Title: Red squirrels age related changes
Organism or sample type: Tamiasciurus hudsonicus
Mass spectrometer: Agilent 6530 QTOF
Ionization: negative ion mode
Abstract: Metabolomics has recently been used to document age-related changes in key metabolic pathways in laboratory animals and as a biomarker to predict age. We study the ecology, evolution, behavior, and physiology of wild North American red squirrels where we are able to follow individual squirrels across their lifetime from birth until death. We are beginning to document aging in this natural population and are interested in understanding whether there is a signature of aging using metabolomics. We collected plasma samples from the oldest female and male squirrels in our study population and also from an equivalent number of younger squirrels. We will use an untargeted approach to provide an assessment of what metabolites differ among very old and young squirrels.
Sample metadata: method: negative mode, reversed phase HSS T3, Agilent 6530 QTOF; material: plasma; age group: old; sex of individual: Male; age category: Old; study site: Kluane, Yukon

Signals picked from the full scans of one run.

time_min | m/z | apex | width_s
1.54 | 230.076 | 1.9e3 | 4
1.54 | 199.026 | 1.4e3 | 19
1.55 | 73.030 | 4.6e3 | 4
1.55 | 207.084 | 4.4e3 | 8
1.55 | 113.020 | 1.5e3 | 3
1.55 | 357.088 | 1.4e3 | 6
1.55 | 162.995 | 3.6e3 | 13
1.55 | 174.077 | 2.8e3 | 9
1.55 | 318.068 | 2.1e3 | 12
1.55 | 265.993 | 1.5e3 | 4
1.56 | 207.086 | 5.2e3 | 4
1.57 | 359.100 | 1.9e3 | 4
1.57 | 183.037 | 1.5e3 | 10
1.60 | 261.020 | 2.6e3 | 6
1.60 | 226.074 | 2.5e3 | 11
1.60 | 188.047 | 5.2e3 | 11
1.60 | 310.150 | 3.4e3 | 10
1.60 | 420.149 | 2.2e3 | 10
1.60 | 351.075 | 2.1e3 | 10
1.60 | 377.150 | 1.5e3 | 5
1.61 | 283.161 | 5.7e3 | 9
1.61 | 250.036 | 2.9e3 | 11
1.61 | 462.240 | 2.5e3 | 5
1.61 | 266.057 | 2.3e3 | 11
1.61 | 547.328 | 2.2e3 | 9
1.61 | 318.063 | 2.2e3 | 3
1.61 | 330.070 | 1.7e3 | 10
1.62 | 145.053 | 2.9e3 | 9
1.62 | 351.149 | 1.7e3 | 9
1.62 | 159.030 | 1.6e3 | 6
1.62 | 151.013 | 1.6e3 | 6
1.63 | 147.065 | 9.0e3 | 6
1.63 | 199.073 | 2.0e3 | 13
1.63 | 254.953 | 1.6e3 | 8
1.63 | 183.035 | 1.6e3 | 9
1.64 | 165.037 | 2.6e3 | 12
1.64 | 218.059 | 1.6e3 | 3
1.65 | 205.036 | 3.0e3 | 6
1.67 | 229.069 | 4.7e3 | 6
1.67 | 283.101 | 3.2e3 | 12
1.68 | 379.085 | 1.7e3 | 9
1.69 | 331.111 | 1.6e3 | 5
1.71 | 128.053 | 2.5e3 | 11
1.72 | 331.115 | 1.8e3 | 6
1.73 | 273.073 | 4.7e3 | 6
1.73 | 197.050 | 3.0e3 | 6
1.73 | 227.067 | 2.5e3 | 16
1.73 | 227.905 | 2.4e3 | 10
1.73 | 187.026 | 1.5e3 | 12
1.74 | 207.050 | 1.6e3 | 5
1.74 | 157.012 | 1.5e3 | 12
1.76 | 227.904 | 2.2e3 | 11
1.79 | 142.051 | 4.5e3 | 5
1.80 | 379.083 | 2.0e3 | 10
1.80 | 410.131 | 1.5e3 | 6
1.81 | 203.056 | 1.6e3 | 4
1.81 | 386.131 | 1.6e3 | 5
1.82 | 393.103 | 1.0e4 | 6
1.82 | 219.077 | 2.7e3 | 10
1.84 | 286.075 | 1.5e3 | 6
1.86 | 318.062 | 3.1e3 | 10
1.86 | 88.988 | 1.9e3 | 7
1.86 | 391.940 | 1.8e3 | 10
1.86 | 648.132 | 1.7e3 | 5
1.86 | 380.059 | 1.6e3 | 5
1.87 | 387.023 | 1.0e4 | 15
1.87 | 550.166 | 1.0e4 | 4
1.87 | 586.142 | 6.3e3 | 5
1.87 | 615.095 | 4.8e3 | 8
1.87 | 847.198 | 4.8e3 | 4
1.87 | 818.245 | 3.9e3 | 3
1.87 | 655.103 | 3.6e3 | 6
1.87 | 357.095 | 3.4e3 | 10
1.87 | 135.031 | 3.4e3 | 6
1.87 | 572.143 | 3.0e3 | 5
1.87 | 573.130 | 2.7e3 | 5
1.87 | 677.090 | 2.6e3 | 7
1.87 | 427.915 | 2.6e3 | 10
1.87 | 803.234 | 2.2e3 | 3
1.87 | 268.221 | 2.1e3 | 8
1.87 | 380.054 | 1.9e3 | 6
1.87 | 608.123 | 1.8e3 | 5
1.87 | 840.228 | 1.8e3 | 3
1.87 | 841.206 | 1.4e3 | 4
1.88 | 825.216 | 9.1e3 | 3
1.88 | 129.019 | 8.9e3 | 9
1.88 | 593.113 | 8.4e3 | 5
1.88 | 571.131 | 4.7e3 | 4
1.88 | 625.121 | 3.0e3 | 5
1.88 | 397.031 | 1.9e3 | 6
1.88 | 330.071 | 1.5e3 | 5
1.89 | 219.995 | 1.5e3 | 6
1.90 | 450.107 | 4.7e3 | 6
1.90 | 403.048 | 2.7e3 | 14
1.90 | 292.140 | 2.1e3 | 13
1.90 | 197.055 | 2.1e3 | 4
1.90 | 413.131 | 1.7e3 | 4
1.92 | 228.030 | 6.4e3 | 2
1.92 | 218.002 | 3.7e3 | 5
1.92 | 285.916 | 3.0e3 | 8
1.92 | 196.020 | 2.7e3 | 5
1.92 | 287.914 | 1.9e3 | 10
1.92 | 219.997 | 1.9e3 | 3
1.93 | 320.886 | 3.6e3 | 5
1.93 | 426.247 | 2.4e3 | 8
1.93 | 279.992 | 2.2e3 | 5
1.94 | 255.822 | 5.1e3 | 34
1.94 | 197.808 | 3.0e3 | 17
1.94 | 195.810 | 2.5e3 | 16
1.95 | 257.819 | 4.7e3 | 34
1.95 | 324.072 | 4.7e3 | 4
1.95 | 207.051 | 1.8e3 | 15
1.96 | 199.804 | 1.5e3 | 10
1.98 | 259.816 | 1.7e3 | 35
2.04 | 164.945 | 4.1e3 | 34
2.06 | 207.836 | 2.3e3 | 32
2.07 | 205.841 | 1.8e3 | 4
2.07 | 146.982 | 1.6e3 | 21
2.09 | 205.839 | 2.2e3 | 32
2.09 | 165.035 | 1.9e3 | 10
2.10 | 157.012 | 2.0e3 | 25
2.13 | 131.035 | 2.6e3 | 5
2.13 | 251.078 | 2.2e3 | 5
2.14 | 145.052 | 4.4e3 | 5
2.18 | 147.066 | 1.7e3 | 9
2.21 | 142.050 | 4.2e3 | 6
2.22 | 275.065 | 2.1e3 | 9
2.23 | 190.050 | 2.7e3 | 9
2.23 | 253.067 | 1.4e3 | 6
2.24 | 207.075 | 7.1e3 | 9
2.24 | 174.992 | 1.8e3 | 10
2.25 | 235.032 | 1.4e3 | 11
2.27 | 234.985 | 1.5e3 | 13
2.28 | 227.997 | 9.7e3 | 12
2.29 | 117.054 | 3.6e3 | 9
2.31 | 416.178 | 1.7e3 | 4
2.33 | 172.998 | 3.4e3 | 14
2.33 | 365.134 | 1.6e3 | 3
2.33 | 253.069 | 1.5e3 | 5
2.34 | 183.027 | 6.8e3 | 14
2.34 | 133.050 | 1.5e3 | 13
2.36 | 283.069 | 1.7e3 | 5
2.44 | 129.019 | 1.6e3 | 15
2.44 | 190.928 | 1.5e3 | 34
2.45 | 174.956 | 4.1e3 | 34
2.46 | 232.976 | 1.5e3 | 7
2.47 | 216.981 | 2.8e3 | 10
2.47 | 197.024 | 1.7e3 | 8
2.49 | 275.055 | 2.3e3 | 3
2.50 | 276.080 | 1.4e3 | 9
2.51 | 144.066 | 5.2e3 | 11
2.51 | 241.977 | 2.9e3 | 9
2.51 | 324.913 | 2.0e3 | 8
2.51 | 289.944 | 6.9e3 | 8
2.51 | 344.134 | 6.2e3 | 8
2.51 | 445.120 | 4.2e3 | 8
2.51 | 291.941 | 4.1e3 | 8
2.51 | 419.047 | 4.0e3 | 8
2.51 | 583.117 | 3.5e3 | 7
2.51 | 300.046 | 2.8e3 | 11
2.51 | 326.911 | 2.1e3 | 8
2.51 | 188.093 | 2.0e3 | 6
2.51 | 310.002 | 1.5e3 | 12
2.51 | 288.936 | 1.4e3 | 7
2.52 | 293.054 | 8.5e3 | 6
2.52 | 422.156 | 2.7e3 | 5
2.52 | 439.101 | 2.1e3 | 4
2.53 | 233.062 | 3.7e3 | 5
2.53 | 295.051 | 3.0e3 | 6
2.53 | 207.050 | 1.9e3 | 77
2.53 | 257.075 | 1.8e3 | 6
2.53 | 303.077 | 1.5e3 | 8
2.53 | 290.942 | 1.5e3 | 9
2.54 | 233.061 | 3.6e3 | 9
2.54 | 294.038 | 2.8e3 | 5
2.54 | 290.014 | 2.0e3 | 10
2.55 | 429.075 | 2.1e3 | 7
2.55 | 225.060 | 1.8e3 | 22
2.55 | 245.113 | 1.6e3 | 6
2.56 | 409.091 | 1.7e3 | 8
2.56 | 712.220 | 6.9e3 | 7
2.56 | 419.117 | 4.9e3 | 8
2.56 | 147.046 | 4.8e3 | 8
2.56 | 200.048 | 4.8e3 | 7
2.56 | 329.150 | 3.6e3 | 6
2.57 | 413.103 | 3.3e3 | 7
2.57 | 284.017 | 3.1e3 | 9
2.57 | 538.193 | 2.4e3 | 7
2.57 | 109.029 | 1.8e3 | 7
2.57 | 548.148 | 1.8e3 | 7
2.57 | 532.176 | 1.7e3 | 7
2.57 | 593.147 | 1.4e3 | 7
2.58 | 260.059 | 5.7e3 | 9
2.58 | 202.046 | 1.5e3 | 7
2.59 | 237.066 | 2.5e3 | 9
2.60 | 131.035 | 7.4e3 | 10
2.60 | 235.072 | 1.8e3 | 8
2.61 | 171.066 | 1.9e3 | 8
2.68 | 164.940 | 1.6e3 | 11
2.76 | 255.822 | 2.7e3 | 52
